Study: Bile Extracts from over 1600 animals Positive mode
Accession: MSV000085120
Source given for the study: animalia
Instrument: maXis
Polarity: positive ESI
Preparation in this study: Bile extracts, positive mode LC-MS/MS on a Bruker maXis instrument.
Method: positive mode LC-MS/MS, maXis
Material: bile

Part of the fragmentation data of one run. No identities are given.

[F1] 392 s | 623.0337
MZ, Int.
125.9919, 6
141.0174, 9
165.0913, 43
166.0957, 8
205.1209, 11
287.9494, 6
289.9450, 6
290.9239, 5
291.9371, 5
331.9551, 12
333.9456, 5
351.9663, 6
352.9426, 6
353.9460, 5
393.9165, 6
393.9714, 23
413.9717, 17
415.9726, 20
445.3690, 7
455.9858, 19
457.9840, 6
475.9922, 20
477.9907, 37
540.0063, 94
541.0113, 14
558.0181, 32
559.0070, 4
623.0327, 100

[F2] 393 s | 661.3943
MZ, Int.
104.1105, 6
107.0821, 5
184.0770, 17
187.1534, 4
190.9467, 5
199.0113, 5
202.0714, 5
217.0652, 4
221.0789, 6
241.0615, 6
274.0744, 5
335.2193, 4
341.2288, 6
341.3057, 4
352.2465, 4
353.1879, 6
471.3431, 5
483.3816, 6
484.3893, 6
485.2426, 6
485.3565, 100
486.3615, 20
487.3273, 5
487.3545, 6
489.2656, 6
661.3944, 14

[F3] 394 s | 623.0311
MZ, Int.
125.9919, 6
245.9425, 4
269.9305, 5
289.9427, 7
331.9553, 17
351.9558, 6
352.9408, 5
353.9540, 5
373.9620, 5
393.9662, 23
413.9781, 18
414.9572, 4
415.9706, 15
416.9465, 5
455.9863, 27
457.9818, 6
475.9972, 23
477.9890, 47
478.9898, 8
540.0042, 100
541.0154, 13
558.0135, 34
559.0288, 4
623.0337, 80

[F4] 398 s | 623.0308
MZ, Int.
125.9905, 4
245.9388, 6
289.9431, 7
290.9217, 6
291.9447, 5
329.9589, 5
331.9540, 16
345.2399, 6
351.9575, 9
353.9561, 7
393.9723, 27
395.9695, 8
411.9861, 4
413.9782, 16
414.9639, 5
415.9728, 14
416.9648, 4
455.9825, 16
457.9833, 9
475.9991, 21
477.9897, 41
478.9721, 5
540.0068, 100
541.0058, 11
558.0190, 36
602.0236, 5
623.0323, 100

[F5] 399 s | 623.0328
MZ, Int.
125.9910, 6
287.9464, 8
289.9426, 10
290.9260, 5
291.9412, 5
311.9436, 6
331.9562, 15
333.9438, 6
351.9622, 13
352.9391, 6
373.9694, 5
393.9688, 26
395.9609, 6
411.9698, 4
413.9776, 18
415.9699, 16
455.9838, 23
457.9788, 6
475.9933, 25
477.9872, 37
478.9811, 5
540.0076, 100
541.0043, 12
557.9235, 4
558.0154, 34
559.0258, 4
623.0341, 82

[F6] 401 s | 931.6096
MZ, Int.
126.0217, 6
158.0845, 5
201.1639, 10
208.0605, 4
255.2087, 5
321.2575, 6
339.2697, 12
340.2638, 5
414.2968, 64
415.3061, 18
416.3010, 4
432.3081, 10
464.2824, 100
465.2866, 33
466.2882, 10
877.5643, 5
895.5953, 13
896.5811, 5
913.5924, 6

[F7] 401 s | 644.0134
MZ, Int.
131.0881, 4
162.9994, 5
175.0279, 4
180.9917, 5
181.0143, 5
184.0684, 7
199.0199, 100
200.0262, 16
217.0302, 18
258.1036, 5
281.2210, 4
287.0098, 5
289.2010, 4
311.2634, 5
321.0894, 4
375.1566, 4
434.2350, 6
437.2682, 4
447.3596, 12
465.3740, 14
466.3515, 5
466.3875, 6
471.3579, 5
635.2908, 5
641.4446, 4

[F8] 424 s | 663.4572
MZ, Int.
184.0773, 5
331.0986, 4
331.2231, 100
332.2253, 17
335.2568, 5
355.2237, 51
356.2224, 11
357.2452, 6
383.2504, 8

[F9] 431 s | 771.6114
MZ, Int.
146.9799, 6
184.0247, 6
184.0753, 100
185.0728, 10
341.3249, 4
353.2679, 48
354.2656, 18
355.2729, 6
373.2140, 8
439.3197, 4
441.3345, 26
442.3389, 7
472.2623, 6
627.5293, 4
768.5905, 5

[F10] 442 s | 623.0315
MZ, Int.
125.9891, 5
269.9368, 6
289.9417, 11
290.9310, 5
291.9395, 8
292.9214, 5
309.9502, 6
311.9470, 5
329.9630, 5
331.9505, 10
351.9566, 12
352.9436, 5
373.9659, 6
391.9779, 5
393.9682, 22
395.9637, 7
413.9807, 16
415.9718, 13
455.9833, 21
457.9803, 10
475.9897, 26
476.9993, 5
477.9854, 42
540.0063, 100
541.0067, 13
558.0151, 34
559.0216, 5
623.0320, 90

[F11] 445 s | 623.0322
MZ, Int.
204.9688, 5
245.9344, 6
287.9438, 6
289.9478, 6
290.9244, 5
291.9301, 6
329.9499, 6
331.9532, 13
333.9484, 6
351.9605, 9
353.9626, 6
354.9428, 7
373.9672, 9
393.9678, 27
395.9745, 7
411.9897, 5
413.9793, 12
415.9721, 16
455.9903, 16
457.9787, 6
475.9879, 22
477.9928, 43
478.9831, 6
540.0057, 100
541.0042, 14
558.0190, 34
559.0380, 5
623.0296, 99

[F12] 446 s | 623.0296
MZ, Int.
125.9910, 5
204.9719, 5
245.9352, 6
269.9357, 6
289.9375, 6
290.9264, 6
329.9565, 5
331.9546, 14
349.9600, 6
351.9607, 10
353.9449, 6
391.9707, 5
393.9701, 19
395.9622, 7
413.9772, 22
415.9120, 4
415.9712, 20
455.9834, 22
457.9846, 6
475.9962, 29
477.9882, 38
478.9868, 9
539.8546, 5
540.0051, 100
541.0122, 16
558.0168, 39
559.0200, 5
623.0289, 84

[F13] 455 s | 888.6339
MZ, Int.
116.0603, 2
126.0987, 2
140.0716, 2
184.0723, 7
185.0687, 2
241.0897, 2
247.0346, 2
282.9847, 2
283.0250, 5
285.1418, 2
287.0890, 2
293.0608, 2
302.2164, 2
351.2247, 4
378.1589, 2
439.3249, 4
440.3294, 2
464.2865, 2
472.2716, 7
472.3092, 13
473.2572, 2
473.3027, 4
526.3663, 2
627.5317, 2
629.5419, 2
886.5128, 3
886.6320, 5
888.6303, 100

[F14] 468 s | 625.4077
MZ, Int.
199.0212, 4
217.0327, 7
393.9724, 5
415.9737, 6
475.9918, 4
477.9890, 8
540.0087, 13
558.0146, 7
622.0266, 100
623.0364, 31

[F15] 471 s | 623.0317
MZ, Int.
125.9932, 5
245.9386, 5
247.9312, 7
269.9326, 6
289.9384, 9
290.9248, 5
329.9547, 6
331.9591, 12
351.9592, 8
352.9497, 5
373.9536, 5
391.9687, 5
393.9709, 22
395.9675, 5
411.9728, 5
413.9733, 21
414.9536, 5
415.9675, 18
449.3714, 11
455.9870, 22
457.9714, 6
475.9884, 16
477.9863, 39
540.0048, 81
541.0098, 10
558.0178, 35
559.0139, 5
623.0317, 100

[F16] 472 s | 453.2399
MZ, Int.
156.0892, 4
165.0388, 4
167.1195, 4
175.1316, 4
176.1274, 5
184.0880, 5
187.0716, 5
198.0220, 4
201.1651, 7
215.1042, 6
246.0881, 4
281.1529, 4
287.1095, 4
313.1159, 4
325.1952, 4
339.2640, 4
349.1773, 7
349.2113, 23
350.2158, 12
351.2151, 5
414.2253, 4
453.2427, 100

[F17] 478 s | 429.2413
MZ, Int.
107.0842, 6
143.0831, 5
146.1117, 8
147.1115, 4
158.9632, 4
163.0498, 4
165.0923, 6
173.1312, 4
178.1836, 4
189.0871, 9
189.1638, 6
247.2412, 4
325.2130, 46
326.2144, 11
389.3254, 5
429.2362, 100

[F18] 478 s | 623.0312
MZ, Int.
199.0226, 10
204.9742, 7
217.0324, 11
269.9332, 7
274.9282, 6
287.9482, 9
289.9436, 10
291.9331, 6
311.9501, 6
329.9676, 6
331.9498, 13
349.9528, 8
351.9631, 7
352.9465, 5
373.9743, 7
393.9627, 24
395.9626, 8
413.9753, 17
415.9734, 27
449.3704, 21
455.9869, 31
475.9950, 26
477.9865, 46
478.9995, 5
540.0052, 100
541.0062, 13
558.0146, 45
623.0283, 88

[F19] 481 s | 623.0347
MZ, Int.
217.0307, 5
287.9469, 5
289.9407, 7
292.9204, 5
301.1398, 5
309.9527, 4
331.9485, 12
332.9425, 4
351.9603, 9
391.9754, 5
393.8836, 5
393.9685, 23
411.9810, 4
413.9789, 15
414.9663, 5
415.9702, 10
449.3794, 7
455.9859, 22
457.9760, 9
475.9933, 33
476.9951, 4
477.9903, 42
478.9784, 7
539.8979, 6
540.0092, 100
540.9919, 12
558.0154, 29
623.0341, 97

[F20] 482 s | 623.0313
MZ, Int.
168.0006, 5
287.9456, 8
289.9176, 6
289.9463, 7
291.9400, 7
292.9219, 5
309.9519, 7
329.9589, 8
331.9488, 12
349.9618, 5
351.9323, 7
351.9638, 9
353.9541, 5
354.9392, 5
373.9629, 6
393.9695, 25
411.9814, 7
413.9746, 14
415.9679, 17
455.9869, 22
475.9861, 18
477.9833, 35
478.9669, 5
540.0078, 100
541.0139, 13
558.0145, 30
559.0172, 5
623.0335, 88

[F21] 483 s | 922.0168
MZ, Int.
277.2094, 6
329.2082, 16
329.2431, 40
330.2507, 12
351.0747, 5
422.2644, 5
495.3701, 5
523.3270, 7
599.5213, 7
635.4981, 7
757.5510, 5
782.5705, 7
918.5450, 7
918.6617, 5
919.3270, 5
919.4579, 5
922.0092, 100

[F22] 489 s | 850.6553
MZ, Int.
121.1037, 5
146.9796, 17
158.0806, 12
184.0729, 8
201.1686, 9
241.1916, 8
254.2041, 7
255.2122, 10
320.2201, 5
321.2475, 6
322.2495, 5
339.2690, 17
365.3172, 43
366.3206, 7
383.3277, 24
384.3281, 5
414.2038, 5
414.2950, 100
415.2309, 4
415.3045, 35
432.2969, 7
433.3161, 7
599.4947, 7
601.5215, 4
723.4893, 7
724.4885, 5
782.5614, 26
783.5667, 4

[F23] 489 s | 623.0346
MZ, Int.
204.9736, 6
248.9741, 6
269.9217, 6
274.9377, 6
287.9481, 7
289.9443, 9
309.9562, 8
329.9597, 8
331.9537, 14
333.9460, 6
351.9516, 8
352.9411, 6
353.9514, 7
373.9716, 8
391.9803, 8
393.9753, 22
395.9574, 9
413.9636, 10
415.9716, 17
455.9868, 21
457.9758, 6
475.9924, 34
477.9857, 35
478.9688, 7
540.0052, 100
541.0084, 17
558.0186, 38
623.0289, 74

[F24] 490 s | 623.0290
MZ, Int.
125.9911, 6
245.9395, 7
269.9336, 6
289.9374, 5
290.9275, 7
292.9214, 4
329.9604, 5
331.9530, 15
332.9538, 5
333.9503, 8
351.9610, 8
391.9780, 7
393.9693, 22
394.9707, 4
395.9724, 5
413.9721, 20
415.9698, 10
455.9852, 23
457.9831, 8
475.9967, 20
477.9883, 37
478.9927, 8
494.0025, 7
540.0095, 100
541.0037, 10
557.9251, 5
558.0148, 35
623.0326, 82

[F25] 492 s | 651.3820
MZ, Int.
102.0490, 5
116.9909, 11
131.9707, 6
159.0043, 9
162.9984, 13
174.9950, 6
220.1276, 7
220.9974, 7
223.0199, 19
239.1676, 5
244.9778, 6
261.1703, 5
267.1819, 6
297.2647, 6
311.2799, 7
329.2187, 8
452.3705, 17
462.3637, 5
513.3880, 5
567.2593, 6
607.3986, 5
649.4524, 6
651.3820, 100

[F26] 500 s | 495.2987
MZ, Int.
135.0048, 3
157.0862, 5
184.0697, 3
252.8755, 3
301.0273, 3
325.1797, 3
495.2974, 100

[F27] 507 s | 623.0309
MZ, Int.
125.9904, 6
247.9330, 6
287.9449, 7
289.9427, 10
290.9251, 8
291.9364, 6
311.9490, 7
331.9159, 6
331.9470, 16
333.9459, 8
351.9538, 10
353.9545, 8
373.9617, 7
391.9717, 7
393.9698, 33
413.9762, 15
415.9679, 11
455.9846, 19
457.9843, 9
475.9894, 30
477.9872, 43
478.9783, 6
539.9268, 12
540.0045, 100
541.0067, 12
557.9454, 6
558.0196, 35
623.0313, 81

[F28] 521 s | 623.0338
MZ, Int.
216.9190, 5
245.9357, 4
246.9206, 5
247.9399, 5
267.9391, 4
269.9401, 8
289.9330, 8
329.9565, 5
331.9488, 20
351.9535, 8
353.9618, 6
354.9454, 5
393.9655, 18
395.9617, 6
413.9751, 14
415.9687, 16
416.9767, 5
455.9727, 20
457.9478, 5
475.9969, 21
477.9895, 52
478.9697, 4
540.0075, 100
541.0115, 12
558.0113, 38
559.0004, 6
621.3987, 5
623.0316, 85

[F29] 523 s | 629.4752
MZ, Int.
209.1186, 5
249.1458, 39
250.1503, 6
349.2321, 100
350.2378, 15
627.4621, 27
629.4782, 28

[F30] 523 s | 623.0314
MZ, Int.
204.9746, 6
216.9241, 6
226.9561, 7
245.9366, 8
289.9411, 12
290.9342, 7
331.9382, 12
333.9525, 11
351.9647, 8
352.9607, 6
353.9526, 10
354.9564, 8
393.9629, 21
395.9701, 7
413.9922, 12
415.9732, 27
455.9828, 32
456.9748, 6
457.9712, 8
475.9958, 28
476.9796, 7
477.9919, 49
479.0016, 7
540.0027, 100
541.0002, 14
558.0174, 29
621.4658, 6
623.0284, 96
